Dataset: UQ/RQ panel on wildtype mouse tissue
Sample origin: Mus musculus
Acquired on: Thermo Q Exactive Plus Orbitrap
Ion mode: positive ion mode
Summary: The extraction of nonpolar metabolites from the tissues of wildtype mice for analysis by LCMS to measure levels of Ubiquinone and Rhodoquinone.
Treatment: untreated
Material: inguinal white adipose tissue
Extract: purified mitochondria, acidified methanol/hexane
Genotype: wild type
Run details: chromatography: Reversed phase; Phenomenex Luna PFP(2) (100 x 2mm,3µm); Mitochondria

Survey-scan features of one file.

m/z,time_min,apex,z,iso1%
813.612,9.55,1.6e4,-,-
749.558,9.55,1.4e4,-,-
638.619,9.55,2.2e4,-,-
669.624,9.55,2.2e4,-,-
753.503,9.55,1.5e4,-,-
946.728,9.56,1.4e4,-,-
879.606,9.56,2.1e4,-,-
710.513,9.56,2.1e4,-,-
689.524,9.57,1.5e4,-,-
649.447,9.57,1.9e4,-,-
746.558,9.57,1.4e4,-,-
686.433,9.57,3.9e4,-,-
938.725,9.57,2.3e4,-,-
931.680,9.57,2.2e4,-,-
841.680,9.57,2.1e4,-,-
872.765,9.57,1.9e4,-,-
863.629,9.57,1.8e4,-,-
887.702,9.57,1.7e4,-,-
619.437,9.57,1.4e4,-,-
631.555,9.58,3.2e4,-,-
941.707,9.58,2.9e4,-,-
916.689,9.58,2.0e4,-,-
642.372,9.58,2.0e4,-,-
801.594,9.58,1.5e4,-,-
751.528,9.58,2.4e4,-,-
677.489,9.58,1.6e4,-,-
945.729,9.58,2.2e4,-,-
605.529,9.58,2.0e4,-,-
837.594,9.58,1.9e4,-,-
819.593,9.58,1.8e4,-,-
793.595,9.58,1.6e4,-,-
836.586,9.58,1.5e4,-,-
858.670,9.58,1.5e4,-,-
811.563,9.59,1.7e4,-,-
927.728,9.59,1.4e4,-,-
731.485,9.59,2.3e4,-,-
796.527,9.59,1.8e4,-,-
744.580,9.59,1.4e4,-,-
774.582,9.60,1.6e4,-,-
648.472,9.60,1.4e4,-,-
610.633,9.60,4.9e4,-,-
881.642,9.60,2.9e4,-,-
613.616,9.60,2.4e4,-,-
934.707,9.60,2.1e4,-,-
882.658,9.60,2.1e4,-,-
817.580,9.60,1.5e4,-,-
951.689,9.60,1.5e4,-,-
931.684,9.61,1.9e4,1,76
775.576,9.61,1.5e4,-,-
886.703,9.61,2.0e4,-,-
944.721,9.61,1.7e4,-,-
836.580,9.61,1.6e4,-,-
914.730,9.61,1.5e4,-,-
872.753,9.61,1.5e4,-,-
611.622,9.61,2.4e4,-,-
710.509,9.61,1.9e4,-,-
677.481,9.61,1.7e4,-,-
916.677,9.61,1.5e4,-,-
601.466,9.61,1.5e4,-,-
801.600,9.61,1.5e4,-,-
942.710,9.61,1.4e4,-,-
842.692,9.61,1.4e4,-,-
866.689,9.61,1.7e4,-,-
659.511,9.62,1.4e4,-,-
913.720,9.62,3.1e4,-,-
731.486,9.62,2.4e4,-,-
866.683,9.62,2.0e4,-,-
645.506,9.62,1.8e4,-,-
811.574,9.62,1.8e4,-,-
879.621,9.63,1.9e4,1,57
967.684,9.63,1.4e4,-,-
726.456,9.63,2.2e4,-,-
934.697,9.63,1.5e4,-,-
732.554,9.63,1.9e4,-,-
792.586,9.64,1.8e4,-,-
925.716,9.64,1.9e4,-,-
863.624,9.64,1.8e4,-,-
879.597,9.64,2.0e4,1,71
689.525,9.64,1.4e4,-,-
925.738,9.65,1.9e4,-,-
788.610,9.65,1.8e4,-,-
881.641,9.65,2.3e4,-,-
839.645,9.65,1.5e4,-,-
967.697,9.65,1.4e4,1,68
865.673,9.65,2.7e4,-,-
861.593,9.65,1.9e4,-,-
649.446,9.65,1.9e4,1,51
642.372,9.65,1.8e4,1,35
899.751,9.65,1.6e4,-,-
940.734,9.65,1.5e4,-,-
716.553,9.66,2.4e4,-,-
945.720,9.66,1.8e4,-,-
605.420,9.66,1.7e4,-,-
747.534,9.66,1.6e4,-,-
666.463,9.66,1.6e4,-,-
914.739,9.66,1.5e4,-,-
872.766,9.66,1.5e4,-,-
775.571,9.66,1.4e4,-,-
965.707,9.66,1.4e4,-,-
886.704,9.66,2.1e4,-,-
610.618,9.66,4.8e4,-,-
792.597,9.66,1.7e4,-,-
793.589,9.66,1.6e4,-,-
677.490,9.66,1.5e4,-,-
787.591,9.66,1.4e4,-,-
610.633,9.66,4.9e4,-,-
669.423,9.66,2.0e4,-,-
925.755,9.66,1.9e4,-,-
841.672,9.66,1.7e4,-,-
645.514,9.66,1.6e4,-,-
927.711,9.66,1.4e4,-,-
905.632,9.67,1.8e4,-,-
945.734,9.67,1.6e4,-,-
944.718,9.67,1.5e4,-,-
934.700,9.67,2.1e4,-,-
702.529,9.67,1.8e4,-,-
788.601,9.67,1.6e4,-,-
835.570,9.68,2.2e4,-,-
617.470,9.68,1.6e4,-,-
601.466,9.68,1.6e4,-,-
881.647,9.68,2.6e4,-,-
660.493,9.68,2.4e4,-,-
841.683,9.68,1.8e4,-,-
775.581,9.68,1.7e4,-,-
788.900,9.68,1.5e4,-,-
677.471,9.68,1.4e4,-,-
748.553,9.69,1.8e4,-,-
898.760,9.69,2.9e4,-,-
941.704,9.69,1.9e4,-,-
877.725,9.69,1.4e4,-,-
639.409,9.69,1.4e4,-,-
817.589,9.69,1.4e4,-,-
810.552,9.69,2.9e4,-,-
796.528,9.69,2.4e4,-,-
885.707,9.69,2.3e4,-,-
865.687,9.69,2.0e4,-,-
766.528,9.70,3.8e4,-,-
608.386,9.70,3.2e4,1,34
652.415,9.70,2.5e4,-,-
732.554,9.70,1.8e4,-,-
696.436,9.70,2.3e4,-,-
605.414,9.70,2.2e4,-,-
776.577,9.70,2.1e4,-,-
854.566,9.70,2.1e4,-,-
650.437,9.70,1.7e4,-,-
601.534,9.70,1.9e4,-,-
761.580,9.70,1.8e4,-,-
921.751,9.70,3.4e4,-,-
911.720,9.70,2.8e4,-,-
792.572,9.70,2.0e4,1,77
808.579,9.70,1.9e4,-,-
907.692,9.70,1.9e4,-,-
903.762,9.70,1.4e4,-,-
806.579,9.70,1.4e4,-,-
867.703,9.71,2.9e4,-,-
897.751,9.71,2.7e4,-,-
901.752,9.71,2.4e4,-,-
762.594,9.71,1.9e4,-,-
793.600,9.71,1.8e4,-,-
649.437,9.71,1.7e4,-,-
628.007,9.71,1.7e4,1,54
914.766,9.71,1.7e4,-,-
912.752,9.71,1.6e4,-,-
601.519,9.71,1.7e4,-,-
785.595,9.71,1.6e4,-,-
654.688,9.71,1.4e4,-,-
648.674,9.71,3.9e4,1,64
955.810,9.71,2.8e4,-,-
909.720,9.71,2.4e4,-,-
606.792,9.71,2.4e4,-,-
669.662,9.71,1.6e4,-,-
652.690,9.71,1.5e4,-,-
709.677,9.71,1.5e4,-,-
780.600,9.71,1.4e4,-,-
778.581,9.71,1.4e4,-,-
612.720,9.71,3.9e4,-,-
611.714,9.71,3.1e4,-,-
658.695,9.71,2.8e4,-,-
926.772,9.71,2.2e4,-,-
610.720,9.71,2.2e4,-,-
697.655,9.71,2.0e4,-,-
727.682,9.71,1.8e4,-,-
812.622,9.71,1.8e4,-,-
662.713,9.71,1.5e4,-,-
724.687,9.71,1.5e4,-,-
790.613,9.71,1.4e4,-,-
646.685,9.71,1.4e4,-,-
617.685,9.71,1.4e4,-,-
893.721,9.72,4.4e4,-,-
613.718,9.72,3.7e4,1,58
685.394,9.72,3.5e4,-,-
647.674,9.72,3.1e4,-,-
676.685,9.72,2.6e4,-,-
896.750,9.72,2.5e4,-,-
922.735,9.72,2.5e4,-,-
697.666,9.72,2.2e4,-,-
698.674,9.72,2.0e4,-,-
696.663,9.72,2.0e4,-,-
708.682,9.72,1.9e4,-,-
638.643,9.72,1.8e4,-,-
715.647,9.72,1.8e4,-,-
840.658,9.72,1.7e4,-,-
665.673,9.72,1.6e4,-,-
668.654,9.72,1.5e4,-,-
622.745,9.72,5.5e4,-,-
623.743,9.72,5.4e4,-,-
621.750,9.72,5.2e4,-,-
787.601,9.72,4.3e4,-,-
679.696,9.72,3.9e4,-,-
624.733,9.72,3.4e4,-,-
681.697,9.72,3.0e4,-,-
636.769,9.72,2.5e4,-,-
657.986,9.72,2.2e4,-,-
620.767,9.72,2.2e4,-,-
610.711,9.72,2.2e4,-,-
677.695,9.72,2.1e4,-,-
630.792,9.72,2.0e4,-,-
820.597,9.72,1.9e4,-,-
725.669,9.72,1.8e4,-,-
675.683,9.72,1.8e4,-,-
683.686,9.72,1.8e4,1,61
814.627,9.72,1.7e4,-,-
692.917,9.72,1.7e4,-,-
879.603,9.72,1.7e4,-,-
773.446,9.72,1.6e4,-,-
900.560,9.72,1.5e4,-,-
713.668,9.72,1.5e4,-,-
710.694,9.72,1.4e4,-,-
948.549,9.72,1.4e4,-,-
631.781,9.72,4.6e4,-,-
691.734,9.72,2.5e4,-,-
620.758,9.72,2.4e4,-,-
688.733,9.72,2.4e4,-,-
782.585,9.72,2.1e4,-,-
676.693,9.72,2.1e4,-,-
706.693,9.72,2.1e4,-,-
700.774,9.72,2.1e4,-,-
661.710,9.72,2.0e4,-,-
716.671,9.72,2.0e4,-,-
813.627,9.72,1.9e4,-,-
693.717,9.72,1.7e4,-,-
841.661,9.72,1.7e4,-,-
757.704,9.72,1.6e4,-,-
744.680,9.72,1.6e4,-,-
749.652,9.72,1.5e4,-,-
758.698,9.72,1.4e4,-,-
765.637,9.72,1.4e4,-,-
616.793,9.72,1.4e4,-,-
899.569,9.72,1.4e4,-,-
632.780,9.72,5.3e4,1,60
680.694,9.72,3.0e4,-,-
919.740,9.72,2.4e4,-,-
663.723,9.72,2.1e4,-,-
700.759,9.72,2.1e4,-,-
699.759,9.72,2.0e4,-,-
834.594,9.72,2.0e4,-,-
717.688,9.72,1.8e4,-,-
764.651,9.72,1.7e4,-,-
748.663,9.72,1.5e4,-,-
654.779,9.72,1.5e4,-,-
878.574,9.72,1.4e4,-,-
635.761,9.73,1.7e4,-,-
629.794,9.73,1.5e4,-,-
664.711,9.73,1.4e4,-,-
903.569,9.73,1.4e4,-,-
937.542,9.73,1.4e4,-,-
789.618,9.73,2.7e4,-,-
836.557,9.73,2.0e4,-,-
819.582,9.73,1.7e4,-,-
854.576,9.73,1.7e4,-,-
602.784,9.73,1.6e4,-,-
831.602,9.73,1.5e4,-,-
920.721,9.73,1.4e4,-,-
848.635,9.73,1.4e4,-,-
603.776,9.73,1.4e4,-,-
605.778,9.73,1.9e4,-,-
617.788,9.73,1.5e4,-,-
639.724,9.74,1.4e4,-,-
747.669,9.74,1.5e4,-,-
898.748,9.74,1.4e4,-,-
753.561,9.75,2.8e4,1,36
893.704,9.75,1.9e4,-,-
887.767,9.75,1.4e4,-,-
900.749,9.75,4.5e4,1,47
954.793,9.75,4.7e4,1,64
703.534,9.75,1.5e4,-,-
872.721,9.76,6.1e4,1,60
752.559,9.76,5.6e4,-,-
902.763,9.76,2.9e4,1,56
901.749,9.76,2.4e4,-,-
886.768,9.76,2.2e4,-,-
760.583,9.76,5.8e4,-,-
788.622,9.76,4.6e4,-,-
768.554,9.76,1.8e4,1,61
776.558,9.76,1.8e4,-,-
758.572,9.76,3.0e4,-,-
606.554,9.76,1.7e4,-,-
759.564,9.76,1.5e4,-,-
808.589,9.76,1.7e4,-,-
784.585,9.76,1.4e4,-,-
761.587,9.77,2.7e4,-,-
762.600,9.77,1.8e4,1,51
605.550,9.77,4.1e4,-,-
782.567,9.77,2.4e4,-,-
789.623,9.77,2.0e4,-,-
846.615,9.77,1.6e4,-,-
838.542,9.77,1.4e4,-,-
813.681,9.77,1.4e4,-,-
836.542,9.78,5.2e4,1,59
791.562,9.78,1.8e4,-,-
734.570,9.78,2.6e4,-,-
815.703,9.78,1.5e4,-,-
702.540,9.78,1.4e4,-,-
789.633,9.79,1.7e4,-,-
627.537,9.80,1.8e4,-,-
601.526,9.81,1.5e4,-,-
782.578,9.82,1.4e4,-,-
873.721,9.95,1.6e4,-,-
680.490,10.05,1.6e4,-,-
665.462,10.11,1.5e4,-,-
846.621,10.12,1.4e4,-,-
752.559,10.14,1.9e4,-,-
752.552,10.21,1.6e4,-,-
815.700,10.21,1.4e4,-,-
752.556,10.26,1.7e4,1,42
765.526,10.27,2.1e4,-,-
846.616,10.27,1.4e4,-,-
764.522,10.29,4.1e4,-,-
601.525,10.33,2.0e4,-,-
752.552,10.36,1.8e4,-,-
873.725,10.38,1.4e4,-,-
601.523,10.51,1.6e4,-,-
791.551,10.52,2.5e4,-,-
601.526,10.66,1.7e4,-,-
740.525,10.74,3.1e4,-,-
601.519,10.74,1.4e4,-,-
601.527,10.79,2.0e4,-,-
792.564,10.81,1.4e4,-,-
752.542,10.85,1.4e4,-,-
741.529,10.85,1.5e4,-,-
764.519,10.97,1.4e4,-,-
734.566,11.42,1.5e4,-,-
900.753,11.42,1.5e4,-,-
601.528,11.48,1.6e4,-,-
